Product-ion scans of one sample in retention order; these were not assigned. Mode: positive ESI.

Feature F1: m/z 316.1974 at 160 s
70.070[0.978], 72.086[0.229], 84.085[0.160], 86.101[0.431], 104.058[0.131]
110.075[0.639], 129.106[0.226], 130.092[0.163], 136.079[0.137], 156.081[0.468]
157.101[0.469], 169.139[0.268], 172.118[0.185], 173.132[0.218], 175.123[0.151]
185.095[0.154], 215.142[1.000], 229.158[0.884]

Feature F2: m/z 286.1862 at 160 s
70.071[1.000], 84.085[0.347], 86.100[0.451], 110.075[0.643], 116.076[0.217]
120.085[0.160], 127.092[0.768], 129.107[0.191], 130.090[0.321], 136.080[0.137]
144.106[0.167], 155.085[0.265], 156.081[0.248], 173.096[0.202], 181.054[0.682]
182.058[0.143], 225.079[0.722], 229.159[0.647]

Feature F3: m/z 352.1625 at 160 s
72.085[0.152], 84.050[0.096], 84.086[0.112], 86.101[0.212], 102.059[0.167]
110.076[0.372], 120.085[1.000], 121.090[0.127], 136.080[0.174], 141.069[0.360]
143.122[0.128], 147.117[0.107], 150.062[0.100], 159.081[0.232], 162.058[0.380]
166.090[0.521], 175.090[0.132], 200.075[0.146]

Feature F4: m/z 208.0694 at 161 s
89.043[0.013], 92.054[0.022], 106.070[0.014], 107.054[0.010], 116.053[0.125]
117.058[0.011], 134.064[0.165], 135.067[0.011], 144.048[0.253], 145.051[0.019]
148.043[0.084], 162.059[1.000], 163.062[0.069]

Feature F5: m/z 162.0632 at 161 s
77.043[0.019], 79.060[0.030], 89.043[0.390], 90.045[0.031], 91.059[0.046]
95.054[0.018], 105.050[0.044], 106.069[0.054], 107.054[0.141], 115.045[0.014]
116.053[1.000], 117.039[0.014], 117.059[0.100], 133.056[0.076], 134.063[0.376]
135.066[0.033], 144.049[0.634], 145.052[0.068]

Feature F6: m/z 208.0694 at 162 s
89.043[0.014], 92.054[0.024], 106.069[0.016], 107.053[0.013], 116.054[0.145]
117.057[0.011], 134.064[0.174], 135.067[0.012], 144.048[0.276], 145.052[0.021]
148.043[0.085], 162.059[1.000], 163.062[0.066]

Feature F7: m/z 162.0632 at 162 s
63.029[0.015], 79.059[0.032], 89.043[0.380], 90.044[0.031], 91.058[0.037]
95.054[0.019], 105.049[0.049], 106.069[0.068], 107.053[0.151], 116.053[1.000]
117.058[0.112], 126.038[0.014], 133.056[0.073], 134.064[0.381], 135.067[0.034]
144.049[0.647], 145.052[0.060], 154.044[0.016]

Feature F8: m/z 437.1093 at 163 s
86.101[0.010], 116.075[0.010], 162.058[0.280], 163.062[0.039], 190.052[0.044]
191.073[0.036], 208.063[0.047], 229.157[0.017], 230.045[1.000], 231.048[0.126]
246.010[0.023], 256.052[0.016], 264.020[0.060], 271.215[0.010], 282.031[0.128]
283.035[0.020], 300.042[0.030], 435.300[0.021]

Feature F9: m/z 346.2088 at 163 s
70.071[0.479], 72.086[0.543], 84.049[0.181], 84.086[0.131], 86.101[0.451]
102.058[0.333], 118.090[0.335], 125.075[0.229], 143.121[0.123], 155.086[0.261]
183.116[0.885], 185.096[0.529], 199.185[0.185], 201.127[0.531], 229.121[1.000]
229.157[0.599], 247.118[0.151], 267.136[0.150]

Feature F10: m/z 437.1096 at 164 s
158.100[0.021], 162.059[0.233], 163.062[0.033], 190.053[0.036], 191.072[0.023]
208.064[0.042], 229.158[0.016], 230.046[1.000], 231.049[0.126], 231.116[0.016]
246.009[0.019], 256.052[0.018], 264.020[0.047], 282.031[0.130], 283.035[0.014]
300.041[0.017], 435.301[0.012]

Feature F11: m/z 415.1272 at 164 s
144.048[0.011], 162.059[1.000], 163.062[0.103], 190.053[0.240], 191.057[0.027]
208.064[0.404], 209.067[0.045]

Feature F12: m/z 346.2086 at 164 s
70.071[0.682], 72.087[0.212], 86.102[0.758], 102.059[0.148], 125.075[0.231]
155.085[0.309], 167.086[0.212], 183.116[0.295], 185.096[0.838], 186.099[0.155]
196.065[0.189], 199.185[0.183], 201.126[0.238], 213.092[0.199], 229.120[0.198]
229.158[1.000], 247.114[0.333], 309.150[0.248]

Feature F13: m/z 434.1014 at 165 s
86.101[0.036], 162.059[0.508], 163.062[0.053], 187.146[0.019], 190.053[0.117]
191.070[0.016], 208.064[0.178], 209.066[0.023], 229.159[0.020], 230.045[1.000]
231.049[0.043], 238.041[0.018], 246.010[0.029], 256.051[0.025], 264.021[0.102]
282.032[0.231], 283.033[0.023], 300.041[0.043]

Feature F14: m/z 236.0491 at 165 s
84.085[0.068], 86.101[0.126], 92.052[0.050], 107.054[0.085], 110.075[0.151]
116.053[0.167], 120.084[0.150], 134.063[0.178], 144.049[0.189], 162.059[1.000]
163.062[0.077], 202.025[0.073], 208.009[0.066], 208.027[0.057], 210.047[0.107]
220.033[0.067], 226.018[0.057], 228.057[0.085]

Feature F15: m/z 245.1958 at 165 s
69.076[0.100], 86.101[1.000], 87.104[0.037], 116.054[0.048], 120.085[0.037]
134.063[0.046], 144.049[0.066], 155.121[0.048], 162.059[0.580], 192.036[0.052]
202.020[0.043], 208.033[0.034], 209.098[0.031], 210.047[0.118], 220.032[0.093]
228.058[0.055], 236.027[0.039], 238.042[0.113]

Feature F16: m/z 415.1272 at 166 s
162.059[1.000], 163.062[0.105], 190.054[0.233], 191.057[0.028], 208.064[0.368]
209.067[0.044]

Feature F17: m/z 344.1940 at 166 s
70.071[0.767], 86.101[0.362], 110.076[0.191], 116.075[0.161], 125.076[0.274]
129.106[0.151], 155.086[0.266], 155.122[0.231], 156.082[0.171], 162.058[0.155]
183.117[0.153], 185.096[0.801], 213.095[0.163], 229.125[0.136], 229.159[1.000]
247.114[0.463], 267.135[0.157], 309.149[0.312]

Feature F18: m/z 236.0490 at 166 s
84.086[0.107], 86.101[0.209], 107.053[0.092], 110.077[0.125], 116.057[0.115]
130.089[0.060], 134.062[0.084], 144.049[0.168], 148.043[0.094], 162.059[1.000]
163.063[0.095], 174.026[0.056], 192.035[0.063], 202.019[0.051], 208.011[0.055]
210.049[0.101], 220.032[0.074], 233.986[0.066]

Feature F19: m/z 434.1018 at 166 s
70.070[0.047], 86.101[0.107], 110.076[0.088], 145.100[0.045], 162.059[0.770]
163.043[0.099], 163.060[0.067], 187.112[0.047], 187.147[0.108], 190.053[0.108]
208.064[0.181], 217.122[0.123], 230.045[1.000], 231.052[0.044], 256.054[0.052]
264.021[0.136], 282.031[0.357], 300.041[0.059]

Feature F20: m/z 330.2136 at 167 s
70.071[0.184], 86.102[0.140], 110.076[0.124], 130.091[0.089], 162.059[1.000]
163.063[0.106], 171.117[0.083], 187.148[0.132], 202.021[0.095], 210.047[0.085]
220.032[0.101], 229.158[0.353], 238.042[0.156], 246.009[0.083], 256.051[0.150]
264.020[0.183], 267.116[0.113], 282.031[0.389]

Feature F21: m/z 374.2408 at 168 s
84.085[0.142], 86.101[1.000], 110.074[0.180], 116.074[0.140], 120.085[0.294]
129.106[0.187], 130.091[0.150], 136.081[0.212], 143.122[0.113], 147.117[0.104]
148.066[0.136], 159.117[0.093], 162.060[0.135], 196.063[0.123], 199.184[0.325]
229.158[0.248], 230.163[0.102], 261.145[0.181]

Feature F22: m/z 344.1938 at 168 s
70.071[0.397], 86.101[1.000], 102.060[0.158], 110.075[0.360], 116.074[0.185]
120.085[0.154], 127.092[0.127], 129.107[0.199], 130.090[0.166], 136.081[0.128]
155.121[0.292], 183.116[0.211], 199.184[0.177], 200.142[0.193], 201.127[0.136]
216.092[0.117], 229.159[0.375], 247.115[0.193]

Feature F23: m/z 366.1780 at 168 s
70.071[0.093], 84.049[0.169], 84.088[0.079], 86.101[0.107], 102.059[0.420]
110.075[0.244], 120.085[1.000], 121.090[0.084], 136.080[0.323], 155.084[0.152]
156.082[0.102], 162.058[0.099], 166.089[0.257], 173.096[0.336], 175.125[0.077]
201.089[0.086], 231.116[0.087], 277.121[0.100]

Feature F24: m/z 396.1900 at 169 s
70.070[0.107], 84.048[0.109], 86.101[0.141], 102.060[0.211], 110.075[0.144]
120.085[0.558], 136.080[0.176], 140.074[0.518], 158.085[0.159], 159.082[0.095]
162.058[0.091], 166.090[0.336], 168.070[0.170], 185.094[0.134], 187.112[0.187]
203.106[1.000], 231.113[0.197], 277.121[0.146]

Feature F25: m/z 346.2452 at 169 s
70.070[0.120], 72.086[0.269], 84.085[0.120], 86.101[1.000], 110.075[0.220]
120.083[0.172], 129.105[0.151], 130.091[0.158], 141.106[0.140], 147.117[0.120]
152.075[0.093], 155.122[0.121], 159.095[0.104], 171.154[0.152], 183.117[0.092]
199.184[0.312], 215.143[0.113], 262.142[0.127]

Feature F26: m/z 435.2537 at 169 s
70.070[0.294], 86.101[0.765], 102.059[0.374], 110.075[0.489], 120.084[0.482]
129.106[0.401], 136.080[0.341], 162.058[0.687], 173.133[0.745], 183.118[0.319]
187.111[0.298], 187.148[0.441], 201.127[0.547], 203.106[0.577], 219.138[0.302]
230.045[1.000], 231.100[0.434], 244.170[0.477]

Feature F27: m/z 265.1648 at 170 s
70.070[0.039], 72.086[0.269], 84.085[0.039], 86.101[0.047], 103.058[0.102]
110.075[0.080], 116.075[0.124], 117.039[0.085], 120.085[1.000], 121.087[0.045]
145.032[0.355], 149.063[0.123], 162.059[0.054], 166.090[0.092], 175.091[0.029]
177.058[0.371], 178.062[0.041], 221.059[0.036]

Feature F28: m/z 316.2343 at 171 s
70.071[0.079], 72.086[0.262], 86.101[0.625], 110.076[0.245], 120.084[0.074]
129.106[0.096], 130.091[0.091], 132.084[0.081], 159.096[0.091], 170.064[0.143]
171.153[0.355], 173.133[0.327], 231.080[0.259], 233.142[0.098], 259.122[0.313]
277.133[1.000], 284.116[0.169], 302.128[0.358]

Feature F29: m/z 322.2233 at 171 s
84.085[0.104], 86.101[0.219], 110.075[0.250], 151.127[1.000], 156.081[0.164]
232.083[0.133], 234.200[0.124], 235.184[0.497], 236.217[0.103], 260.124[0.143]
276.211[0.252], 277.133[0.109], 278.135[0.443], 278.225[0.979], 279.229[0.185]
280.173[0.122], 280.204[0.420], 303.131[0.172]

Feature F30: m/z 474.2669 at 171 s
70.071[0.449], 72.087[0.443], 86.101[1.000], 101.076[0.331], 120.084[0.319]
136.080[0.803], 143.121[0.329], 166.089[0.363], 173.095[0.400], 187.112[0.409]
197.133[0.297], 201.127[0.539], 229.120[0.487], 229.156[0.678], 242.153[0.301]
243.138[0.304], 265.158[0.684], 289.142[0.326]

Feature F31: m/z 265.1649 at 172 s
70.071[0.037], 72.086[0.281], 91.059[0.013], 93.076[0.014], 103.059[0.099]
110.076[0.017], 116.075[0.107], 117.039[0.015], 120.085[1.000], 121.088[0.069]
131.053[0.024], 145.032[0.075], 149.064[0.030], 166.090[0.085], 177.059[0.068]
219.079[0.014], 221.059[0.033], 247.075[0.015]

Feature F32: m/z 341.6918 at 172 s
70.071[0.067], 84.085[0.069], 86.101[0.307], 110.076[1.000], 111.078[0.068]
141.105[0.102], 156.080[0.088], 159.081[0.058], 162.059[0.095], 186.128[0.055]
221.106[0.073], 252.111[0.075], 253.095[0.062], 267.108[0.067], 294.184[0.064]
295.096[0.054], 306.121[0.092], 324.132[0.156]

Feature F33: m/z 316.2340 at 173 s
72.086[0.263], 86.101[0.441], 110.076[0.137], 116.073[0.092], 120.085[0.074]
132.048[0.090], 150.059[0.082], 151.064[0.061], 159.117[0.402], 171.153[0.224]
173.132[0.316], 217.159[0.070], 231.079[0.275], 233.143[0.084], 259.121[0.407]
277.132[1.000], 284.116[0.150], 302.128[0.270]

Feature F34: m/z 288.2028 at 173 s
70.071[0.139], 72.085[0.435], 84.086[0.167], 86.101[0.890], 110.075[0.288]
112.081[0.091], 116.075[0.351], 120.085[0.173], 128.110[0.064], 129.106[1.000]
130.090[0.090], 132.106[0.122], 136.080[0.086], 143.121[0.829], 144.124[0.060]
147.117[0.081], 156.082[0.073], 217.109[0.087]

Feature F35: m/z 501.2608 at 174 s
70.071[0.138], 86.101[0.148], 110.075[0.842], 136.080[0.266], 166.101[1.000]
167.098[0.163], 171.116[0.109], 181.100[0.196], 187.112[0.219], 193.112[0.170]
194.096[0.157], 195.091[0.338], 211.122[0.649], 239.117[0.914], 240.119[0.169]
263.141[0.564], 284.163[0.098], 483.236[0.215]

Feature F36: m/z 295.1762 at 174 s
70.071[0.113], 84.048[0.073], 84.086[0.300], 86.101[0.270], 91.059[0.156]
107.054[0.076], 110.076[0.151], 119.053[0.124], 120.085[0.132], 129.106[0.366]
130.091[0.063], 136.080[1.000], 137.083[0.077], 147.117[0.063], 175.123[0.083]
183.116[0.096], 206.120[0.077], 229.158[0.086]

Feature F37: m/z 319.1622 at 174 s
70.071[0.199], 72.086[0.177], 86.101[0.778], 110.076[0.380], 114.095[0.227]
120.085[0.224], 129.106[0.193], 136.079[0.361], 143.122[0.735], 150.062[0.294]
156.081[0.280], 159.116[0.910], 173.132[0.185], 231.079[0.382], 259.121[0.388]
277.132[1.000], 284.118[0.177], 302.127[0.415]

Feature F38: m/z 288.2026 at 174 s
70.071[0.266], 72.086[0.398], 84.085[0.203], 86.101[1.000], 110.076[0.406]
116.074[0.458], 120.084[0.637], 128.111[0.191], 129.106[0.719], 130.091[0.250]
143.122[0.618], 144.124[0.107], 147.117[0.167], 156.083[0.231], 183.096[0.122]
217.109[0.116], 229.101[0.193], 244.171[0.106]

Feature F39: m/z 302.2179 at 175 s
70.070[0.090], 84.086[0.090], 86.101[1.000], 110.075[0.506], 116.074[0.070]
119.054[0.045], 129.107[0.111], 130.091[0.079], 136.080[0.284], 141.106[0.049]
144.106[0.057], 147.117[0.053], 156.081[0.667], 157.137[0.703], 158.140[0.047]
195.094[0.098], 235.121[0.106], 253.133[0.098]

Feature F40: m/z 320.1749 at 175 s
72.086[0.137], 86.101[1.000], 104.057[0.201], 110.076[0.286], 113.075[0.089]
114.096[0.139], 120.084[0.125], 133.035[0.237], 136.079[0.157], 143.122[0.996]
150.062[0.379], 156.080[0.095], 159.082[0.151], 159.117[0.755], 171.117[0.115]
259.121[0.088], 277.134[0.254], 302.132[0.089]

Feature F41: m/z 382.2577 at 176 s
70.071[0.028], 83.065[0.028], 86.102[0.123], 110.076[1.000], 111.078[0.051]
136.080[0.076], 138.070[0.065], 159.095[0.083], 173.132[0.104], 178.137[0.484]
179.140[0.038], 182.084[0.037], 188.075[0.032], 206.132[0.047], 215.143[0.082]
223.159[0.689], 224.162[0.083], 251.153[0.130]

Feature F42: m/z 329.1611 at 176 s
72.087[0.039], 86.101[0.060], 101.075[0.024], 103.059[0.067], 110.076[0.072]
116.075[0.032], 120.085[1.000], 121.088[0.079], 123.049[0.036], 128.111[0.049]
129.107[0.037], 132.048[0.024], 136.080[0.117], 156.081[0.031], 165.059[0.056]
173.132[0.232], 182.085[0.023], 187.148[0.042]

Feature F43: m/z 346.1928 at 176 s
70.071[0.175], 86.101[0.900], 110.075[0.193], 127.091[0.415], 132.105[0.201]
141.106[0.706], 152.074[0.364], 155.120[0.163], 156.105[0.248], 169.100[0.224]
183.117[0.247], 186.127[0.611], 198.080[0.242], 200.143[0.198], 201.128[1.000]
215.108[0.216], 215.143[0.395], 330.122[0.223]

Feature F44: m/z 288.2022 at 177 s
70.070[0.076], 72.086[0.290], 84.086[0.082], 86.101[0.984], 87.104[0.070]
110.075[0.129], 116.075[0.094], 118.091[0.110], 120.086[0.089], 129.106[1.000]
130.109[0.067], 132.106[0.083], 143.122[0.720], 144.123[0.050], 157.099[0.063]
171.116[0.046], 175.113[0.066], 206.118[0.047]

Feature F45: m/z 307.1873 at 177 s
70.070[1.000], 84.086[0.266], 86.101[0.276], 110.076[0.415], 112.092[0.610]
120.086[0.188], 129.106[0.161], 130.089[0.098], 132.086[0.085], 136.079[0.183]
137.065[0.311], 146.030[0.109], 156.082[0.187], 159.096[0.090], 170.099[0.089]
175.124[0.101], 203.037[0.173], 221.049[0.144]

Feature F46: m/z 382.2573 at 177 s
86.101[0.146], 95.065[0.046], 110.076[1.000], 111.078[0.064], 120.085[0.048]
129.106[0.066], 136.079[0.081], 138.069[0.078], 147.117[0.047], 156.082[0.059]
159.096[0.078], 178.138[0.501], 179.141[0.053], 188.076[0.053], 223.159[0.608]
224.162[0.073], 251.153[0.131], 338.209[0.127]

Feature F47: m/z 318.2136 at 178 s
72.086[0.245], 84.087[0.075], 86.101[0.528], 102.096[0.391], 110.075[0.135]
114.096[0.152], 120.086[0.078], 123.121[0.091], 128.111[0.119], 129.107[0.056]
143.122[0.117], 159.117[1.000], 160.118[0.056], 173.133[0.679], 187.111[0.070]
201.126[0.060], 277.132[0.113], 316.215[0.078]

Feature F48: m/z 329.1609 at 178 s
72.087[0.116], 74.066[0.076], 86.101[0.131], 101.075[0.120], 105.062[0.109]
110.075[0.109], 110.100[0.046], 116.074[0.080], 120.085[0.304], 128.111[0.209]
129.106[0.074], 132.048[0.405], 136.079[0.053], 147.117[0.048], 173.132[1.000]
185.168[0.062], 187.148[0.081], 244.110[0.148]

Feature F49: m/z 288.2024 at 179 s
70.071[0.024], 72.086[0.353], 86.101[0.310], 107.053[0.033], 110.076[0.045]
118.090[0.025], 120.085[0.032], 129.106[1.000], 130.111[0.065], 132.105[0.091]
143.122[0.209], 144.125[0.026], 149.009[0.028], 157.101[0.052], 166.055[0.031]
170.100[0.038], 189.128[0.028], 206.121[0.037]

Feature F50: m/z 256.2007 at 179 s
84.086[0.022], 86.101[0.025], 94.070[0.037], 96.084[0.054], 107.089[0.031]
108.085[0.047], 109.094[0.022], 110.075[0.049], 110.100[0.021], 120.086[0.035]
122.100[0.039], 124.116[0.028], 192.179[0.024], 198.152[0.034], 220.173[0.541]
221.175[0.045], 238.183[1.000], 239.187[0.100]

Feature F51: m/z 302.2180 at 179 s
70.071[0.077], 72.086[0.503], 84.085[0.076], 86.101[0.805], 110.075[0.148]
118.090[0.176], 120.085[0.131], 129.104[0.078], 130.091[0.082], 143.121[1.000]
147.118[0.066], 156.080[0.077], 157.138[0.308], 171.116[0.072], 189.127[0.117]
195.095[0.354], 231.174[0.078], 285.127[0.120]

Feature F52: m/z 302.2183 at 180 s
72.086[0.347], 84.085[0.073], 86.101[1.000], 87.105[0.059], 110.076[0.235]
118.090[0.167], 120.084[0.151], 129.106[0.086], 132.106[0.131], 143.122[0.532]
144.105[0.088], 156.080[0.076], 157.138[0.500], 158.140[0.055], 185.132[0.061]
189.126[0.139], 195.095[0.281], 231.174[0.081]

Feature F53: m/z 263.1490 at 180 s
70.071[0.055], 84.085[0.018], 86.102[0.019], 93.074[0.014], 103.058[0.115]
104.061[0.015], 105.050[0.015], 110.076[0.032], 116.075[0.233], 117.078[0.013]
119.078[0.012], 120.085[1.000], 121.088[0.088], 130.070[0.023], 130.090[0.019]
157.081[0.013], 190.053[0.019], 244.098[0.013]

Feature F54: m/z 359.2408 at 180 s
70.072[0.133], 72.087[0.169], 84.049[0.273], 84.086[0.177], 86.101[1.000]
110.075[0.292], 118.091[0.256], 120.085[0.172], 129.106[0.145], 130.090[0.146]
131.122[0.361], 183.117[0.826], 197.086[0.128], 197.132[0.211], 228.138[0.761]
229.122[0.470], 242.153[0.277], 246.148[0.138]

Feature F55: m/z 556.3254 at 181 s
70.070[0.065], 86.101[0.146], 133.065[0.068], 155.121[0.073], 171.116[0.071]
183.116[0.078], 200.143[0.956], 201.145[0.120], 213.090[0.116], 215.105[0.064]
215.142[0.105], 228.137[0.600], 229.141[0.079], 230.117[1.000], 231.119[0.104]
327.206[0.099], 328.190[0.063], 329.186[0.087]

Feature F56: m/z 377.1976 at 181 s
70.071[0.318], 86.101[0.206], 110.076[0.178], 120.084[0.310], 125.074[0.148]
136.080[0.326], 150.061[0.128], 166.090[0.129], 201.127[0.104], 204.069[0.125]
227.121[0.362], 255.115[0.128], 263.143[0.500], 300.138[0.112], 301.122[1.000]
302.127[0.140], 343.131[0.791], 344.133[0.122]

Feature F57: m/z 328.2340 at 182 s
70.071[0.308], 72.086[0.027], 84.086[0.038], 86.101[0.207], 110.076[0.121]
116.076[0.066], 120.085[0.092], 129.106[0.043], 130.090[0.040], 132.048[0.060]
136.081[0.035], 156.082[0.039], 169.138[0.062], 183.153[0.087], 185.168[0.032]
215.142[1.000], 216.143[0.086], 229.158[0.204]

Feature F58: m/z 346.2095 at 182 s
72.086[0.433], 86.101[0.494], 110.076[0.110], 120.085[0.109], 127.091[0.202]
132.106[0.190], 141.105[0.366], 142.090[0.259], 155.122[0.129], 156.106[0.163]
166.091[0.254], 169.101[0.248], 183.116[0.180], 187.111[0.990], 201.127[1.000]
212.095[0.275], 229.121[0.195], 247.132[0.154]

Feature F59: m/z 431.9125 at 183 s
70.070[0.316], 72.086[0.365], 86.101[1.000], 110.076[0.337], 120.085[0.258]
143.123[0.238], 169.101[0.244], 173.096[0.380], 186.127[0.326], 187.111[0.868]
187.148[0.229], 201.091[0.230], 201.127[0.246], 203.105[0.438], 215.105[0.402]
215.142[0.700], 279.135[0.270], 289.142[0.324]

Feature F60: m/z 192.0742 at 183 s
91.059[0.030], 104.054[0.012], 110.076[0.016], 117.061[0.012], 118.069[0.074]
122.065[0.011], 128.053[0.575], 129.054[0.047], 132.048[0.102], 146.064[1.000]
147.068[0.078]

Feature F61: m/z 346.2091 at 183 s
72.086[0.433], 84.085[0.109], 86.101[0.567], 88.044[0.122], 132.105[0.521]
141.106[0.288], 142.090[0.136], 155.121[0.177], 156.105[0.171], 166.089[0.154]
169.101[0.246], 183.116[0.125], 187.111[0.543], 201.127[1.000], 212.096[0.226]
215.106[0.110], 229.121[0.143], 247.132[0.338]

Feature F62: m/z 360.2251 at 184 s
70.071[0.168], 72.086[0.430], 84.050[0.252], 86.101[1.000], 102.059[0.228]
110.074[0.151], 117.107[0.156], 118.090[0.205], 132.105[0.309], 183.116[0.522]
197.132[0.431], 201.127[0.223], 215.143[0.270], 228.137[0.138], 229.122[0.527]
242.152[0.357], 243.137[0.412], 247.115[0.246]

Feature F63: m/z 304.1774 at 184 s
72.086[0.283], 86.101[0.147], 110.075[0.098], 120.085[0.085], 130.069[0.170]
132.085[0.384], 132.106[0.249], 142.069[0.065], 143.122[0.212], 144.085[0.359]
146.063[0.382], 159.096[0.876], 160.099[0.083], 170.064[0.198], 188.074[1.000]
189.077[0.088], 203.143[0.109], 205.100[0.086]

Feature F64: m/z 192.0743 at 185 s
91.059[0.020], 104.054[0.022], 118.069[0.054], 128.054[0.486], 129.054[0.046]
132.048[0.168], 133.052[0.013], 146.064[1.000], 147.068[0.073]

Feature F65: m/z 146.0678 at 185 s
75.027[0.019], 77.044[0.031], 91.059[0.160], 92.062[0.014], 95.054[0.032]
101.043[0.039], 103.059[0.020], 105.049[0.080], 117.061[0.094], 118.069[0.068]
119.054[0.022], 128.054[1.000], 129.050[0.311], 130.046[0.055], 146.064[0.365]

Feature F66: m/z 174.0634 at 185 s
91.059[0.091], 95.054[0.010], 104.054[0.103], 105.049[0.048], 117.060[0.027]
118.070[0.137], 128.054[1.000], 129.052[0.115], 130.049[0.014], 130.070[0.014]
132.049[0.356], 133.052[0.031], 146.064[0.767], 147.068[0.067]

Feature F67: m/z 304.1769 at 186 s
72.086[0.122], 86.101[0.113], 128.053[0.095], 132.085[0.105], 143.123[0.122]
144.085[0.121], 146.064[1.000], 147.067[0.089], 159.096[0.358], 170.063[0.076]
188.074[0.294], 202.021[0.128], 220.032[0.171], 222.047[0.096], 238.042[0.235]
240.057[0.089], 248.027[0.161], 266.037[0.251]

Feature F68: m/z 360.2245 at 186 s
70.072[0.153], 72.086[0.330], 84.048[0.152], 86.101[1.000], 102.059[0.331]
118.090[0.104], 132.105[0.288], 143.122[0.105], 169.137[0.096], 183.116[0.316]
185.169[0.176], 197.131[0.578], 201.127[0.529], 215.142[0.262], 229.122[0.405]
242.154[0.115], 243.137[0.530], 247.114[0.289]

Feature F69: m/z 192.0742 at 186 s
91.059[0.022], 104.054[0.021], 118.069[0.054], 128.053[0.500], 129.054[0.050]
132.048[0.188], 133.052[0.013], 146.064[1.000], 147.067[0.070]

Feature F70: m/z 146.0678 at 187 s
75.029[0.020], 77.044[0.028], 91.059[0.186], 92.062[0.014], 95.054[0.039]
101.043[0.036], 102.038[0.012], 103.059[0.020], 105.049[0.087], 117.061[0.091]
118.069[0.057], 119.053[0.031], 127.045[0.011], 128.053[1.000], 129.050[0.308]
130.046[0.055], 146.064[0.365]

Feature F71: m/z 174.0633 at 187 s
77.044[0.022], 91.059[0.101], 95.054[0.012], 103.058[0.017], 104.054[0.102]
105.050[0.049], 117.061[0.041], 118.069[0.099], 119.052[0.013], 119.074[0.015]
128.053[1.000], 129.053[0.149], 130.050[0.018], 132.048[0.388], 133.050[0.029]
146.064[0.791], 147.067[0.065]

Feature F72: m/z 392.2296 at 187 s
70.070[0.341], 86.101[0.451], 110.075[0.115], 116.075[0.106], 120.085[0.396]
136.080[0.345], 143.121[0.144], 146.063[0.121], 150.062[0.103], 159.092[0.087]
166.090[0.083], 181.101[0.151], 183.155[0.079], 185.169[0.105], 216.093[0.134]
279.137[1.000], 280.140[0.132], 300.113[0.130]

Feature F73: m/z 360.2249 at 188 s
72.086[0.519], 84.049[0.326], 86.101[0.528], 102.059[0.534], 120.085[0.113]
132.106[0.735], 143.122[0.115], 183.118[0.124], 185.169[0.130], 197.132[0.712]
201.127[1.000], 202.129[0.089], 215.143[0.083], 225.125[0.077], 229.121[0.252]
243.137[0.959], 244.140[0.096], 247.114[0.127]

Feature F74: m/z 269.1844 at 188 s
93.075[0.662], 95.090[0.522], 105.074[0.656], 107.090[0.732], 109.106[0.479]
119.090[0.539], 121.105[0.448], 131.088[0.360], 133.105[1.000], 135.084[0.631]
145.105[0.460], 147.121[0.688], 149.100[0.353], 163.152[0.365], 173.136[0.469]
175.115[0.377], 179.110[0.874], 191.146[0.354]

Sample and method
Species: Mus musculus
MS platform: impact
Study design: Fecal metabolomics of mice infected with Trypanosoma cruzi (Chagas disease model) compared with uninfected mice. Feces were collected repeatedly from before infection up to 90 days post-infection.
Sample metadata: treatment: uninfected control; infection phase: post; health: healthy; extract: 50% methanol; material: feces; method: LC-MS C18 positive ESI, maXis Impact; time: day 64 post-infection; latitude and longitude as deposited: 32.84 N, 117.26 W
